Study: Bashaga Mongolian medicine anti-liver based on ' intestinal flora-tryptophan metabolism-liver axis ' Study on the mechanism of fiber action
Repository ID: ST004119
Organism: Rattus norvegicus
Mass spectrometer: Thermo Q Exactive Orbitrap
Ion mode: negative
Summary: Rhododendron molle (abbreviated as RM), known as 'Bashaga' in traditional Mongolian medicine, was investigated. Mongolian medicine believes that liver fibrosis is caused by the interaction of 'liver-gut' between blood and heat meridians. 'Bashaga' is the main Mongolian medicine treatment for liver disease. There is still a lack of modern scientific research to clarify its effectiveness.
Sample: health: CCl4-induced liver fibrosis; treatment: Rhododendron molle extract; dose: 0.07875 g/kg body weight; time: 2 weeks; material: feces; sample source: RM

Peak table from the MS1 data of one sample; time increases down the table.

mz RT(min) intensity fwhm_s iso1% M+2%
276.8678 2.35 1.9e5 32 - -
259.8776 2.35 1.8e5 30 - -
262.0020 2.35 1.4e5 15 - -
215.8681 2.35 1.3e5 32 - -
204.8631 2.35 1.3e5 30 - -
179.9355 2.35 1.1e5 62 - -
161.8489 2.35 1.0e5 32 - -
203.8552 2.35 9.0e4 32 - -
180.8302 2.35 7.8e4 43 - -
159.8591 2.35 7.2e4 47 - -
182.9186 2.35 6.6e4 52 - -
205.8524 2.35 6.2e4 28 - -
253.8427 2.35 5.8e4 30 - -
278.9921 2.35 5.0e4 13 - -
142.8748 2.35 4.9e4 35 - -
220.8340 2.35 4.9e4 32 - -
201.9054 2.35 4.6e4 52 - -
260.9940 2.35 4.6e4 13 - -
172.0606 2.35 4.5e4 24 - -
263.8661 2.35 4.1e4 56 - -
173.8623 2.35 3.8e4 28 - -
230.8745 2.35 3.3e4 32 - -
144.8719 2.35 3.2e4 32 - -
215.9961 2.35 3.1e4 11 - -
228.8206 2.35 3.1e4 24 - -
315.9216 2.35 2.7e4 9 - -
219.8622 2.35 2.6e4 26 - -
288.9363 2.35 2.6e4 17 - -
178.8332 2.38 2.4e5 45 - -
240.9018 2.38 1.4e5 54 - -
234.8555 2.38 1.3e5 30 - -
355.9749 2.38 3.1e4 15 - -
166.9234 2.38 2.8e4 52 - -
182.0451 2.38 2.7e4 15 - -
134.0459 2.42 8.0e4 9 - -
120.8976 2.42 3.0e4 30 - -
188.0016 2.45 3.5e5 11 - -
202.0286 2.45 2.5e5 9 - -
145.0132 2.45 2.5e5 11 - -
230.9709 2.45 1.7e5 11 - -
218.1029 2.45 9.8e4 11 - -
275.9686 2.45 7.5e4 11 - -
261.0041 2.45 6.9e4 9 - -
335.1461 2.45 6.1e4 19 - -
204.0872 2.45 5.8e4 13 - -
200.9969 2.45 5.8e4 9 - -
101.0231 2.45 5.5e4 11 - -
178.0171 2.45 4.6e4 9 - -
333.1306 2.45 3.8e4 13 - -
165.0218 2.45 3.7e4 11 - -
234.0072 2.45 3.3e4 19 - -
341.1091 2.45 2.9e4 11 - -
311.0985 2.45 2.7e4 17 - -
150.0411 2.49 2.2e5 7 - -
236.0231 2.49 2.0e5 15 - -
245.0777 2.49 1.9e5 9 - -
187.1081 2.49 1.8e5 9 - -
116.9198 2.49 1.4e5 90 - -
163.0603 2.49 1.3e5 9 - -
184.0720 2.49 1.3e5 9 - -
140.0819 2.49 1.1e5 9 - -
187.0717 2.49 1.0e5 7 - -
306.1128 2.49 9.2e4 9 - -
215.1145 2.49 8.2e4 7 - -
473.1512 2.49 7.9e4 9 - -
497.1990 2.49 7.8e4 9 - -
153.0295 2.49 7.7e4 7 - -
327.0962 2.49 6.8e4 9 - -
139.0502 2.49 6.8e4 11 - -
131.0450 2.49 6.8e4 9 - -
948.3339 2.49 6.7e4 13 - -
242.0780 2.49 6.1e4 9 - -
215.1396 2.49 5.0e4 9 - -
318.1307 2.49 4.8e4 6 - -
116.9232 2.49 4.3e4 97 - -
208.0280 2.49 4.2e4 30 - -
137.8908 2.49 4.0e4 19 - -
244.9391 2.49 3.8e4 9 - -
399.1148 2.49 3.7e4 7 - -
519.1563 2.49 3.4e4 9 - -
165.8935 2.49 3.2e4 62 - -
220.0724 2.49 3.1e4 8 - -
262.1295 2.49 2.9e4 17 - -
223.0820 2.49 2.8e4 9 - -
134.8957 2.49 2.7e4 26 - -
218.9818 2.53 9.8e4 8 - -
251.0769 2.53 7.2e4 13 - -
188.9484 2.53 7.1e4 6 - -
174.8282 2.53 6.1e4 39 - -
305.1355 2.53 6.0e4 13 - -
213.8880 2.53 4.0e4 15 - -
261.1454 2.53 3.9e4 8 - -
202.9772 2.53 3.9e4 6 - -
159.8929 2.53 3.4e4 67 - -
231.8944 2.53 3.2e4 41 - -
233.9467 2.53 3.0e4 11 - -
175.9586 2.53 2.9e4 65 - -
204.9928 2.53 2.6e4 11 - -
280.1038 2.56 9.5e4 11 - -
146.9224 2.60 1.2e5 71 - -
205.0283 2.60 8.8e4 11 - -
281.1256 2.60 3.7e4 11 - -
161.8932 2.60 3.2e4 58 - -
122.0236 2.63 4.7e5 11 - -
161.9127 2.63 2.9e5 43 - -
153.8676 2.63 2.2e5 43 - -
175.0716 2.63 1.6e5 11 - -
293.9742 2.63 1.4e5 8 - -
275.1250 2.63 1.3e5 23 - -
148.0428 2.63 1.3e5 8 - -
221.9498 2.63 1.2e5 9 - -
174.0400 2.63 1.2e5 15 - -
143.0452 2.63 9.6e4 8 - -
132.0655 2.63 9.5e4 11 - -
204.9565 2.63 8.7e4 105 - -
262.8582 2.63 5.9e4 54 - -
187.8499 2.63 5.6e4 50 - -
278.0016 2.63 5.5e4 8 - -
162.8925 2.63 5.5e4 62 - -
188.8575 2.63 5.3e4 62 - -
256.0040 2.63 4.6e4 8 - -
316.7785 2.63 4.2e4 11 - -
310.9646 2.63 3.6e4 8 - -
292.9661 2.63 3.2e4 8 - -
194.9236 2.63 2.8e4 52 - -
252.9162 2.67 1.6e5 49 - -
137.0346 2.67 1.2e5 13 - -
242.8873 2.67 7.7e4 11 - -
189.8654 2.67 5.2e4 58 - -
163.9404 2.67 4.5e4 47 - -
312.9527 2.67 4.1e4 9 - -
233.9304 2.67 3.9e4 17 - -
290.8537 2.67 3.5e4 56 - -
303.8872 2.67 3.4e4 6 - -
229.8739 2.67 2.9e4 50 - -
144.9224 2.70 2.8e5 94 - -
261.8509 2.70 1.9e5 52 - -
272.0890 2.70 1.2e5 15 - -
352.8538 2.70 1.1e5 30 - -
145.9298 2.70 8.5e4 62 - -
511.1780 2.70 5.5e4 11 - -
160.8917 2.70 4.5e4 47 - -
189.8505 2.70 4.3e4 60 - -
173.8704 2.70 3.4e4 52 - -
100.9323 2.74 1.8e5 66 - -
747.2679 2.74 1.1e5 11 - -
113.9250 2.74 6.7e4 75 - -
457.1201 2.77 5.1e5 11 17 -
164.0569 2.77 4.0e5 8 - -
216.0985 2.77 3.6e5 6 - -
257.9711 2.77 3.1e5 6 - -
883.2966 2.77 3.0e5 6 37 -
232.0824 2.77 2.7e5 13 - -
259.9868 2.77 2.6e5 6 - -
291.0182 2.77 2.5e5 11 - -
236.0231 2.77 2.4e5 8 - -
179.0012 2.77 2.0e5 8 - -
242.9838 2.77 1.9e5 8 - -
301.1043 2.77 1.9e5 13 - -
202.1191 2.77 1.8e5 8 - -
320.0447 2.77 1.7e5 13 - -
268.9975 2.77 1.7e5 8 - -
313.1408 2.77 1.5e5 10 - -
147.0289 2.77 1.5e5 6 - -
619.1724 2.77 1.5e5 6 - -
302.1358 2.77 1.3e5 13 - -
417.7429 2.77 1.3e5 13 - -
337.0710 2.77 1.3e5 8 - -
171.9097 2.77 1.2e5 53 - -
542.1840 2.77 1.1e5 8 - -
335.0922 2.77 1.1e5 8 - -
132.9224 2.77 1.1e5 19 - -
613.2034 2.77 1.1e5 8 - -
347.1463 2.77 1.1e5 10 - -
266.0787 2.77 1.0e5 10 - -
227.0228 2.77 9.6e4 10 - -
228.0988 2.77 9.3e4 10 - -
198.0878 2.77 9.1e4 10 - -
225.0438 2.77 8.4e4 8 - -
287.1251 2.77 8.3e4 15 - -
258.1095 2.77 8.0e4 11 - -
216.0509 2.77 7.8e4 11 - -
305.0812 2.77 7.8e4 25 - -
314.1359 2.77 7.6e4 10 - -
328.1515 2.77 7.3e4 13 - -
270.1095 2.77 7.2e4 10 - -
288.1203 2.77 7.2e4 11 - -
399.1150 2.77 7.0e4 13 - -
190.0715 2.77 6.2e4 6 - -
259.0937 2.77 6.2e4 10 - -
271.1301 2.77 6.1e4 30 - -
243.1348 2.77 6.1e4 17 - -
358.1621 2.77 6.0e4 11 - -
220.0824 2.77 5.5e4 10 - -
206.0124 2.77 4.6e4 13 - -
113.0232 2.77 3.8e4 60 - -
172.0607 2.81 4.9e5 10 - -
202.0715 2.81 4.7e5 21 15 -
198.0402 2.81 3.7e5 8 - -
307.0971 2.81 3.3e5 8 17 -
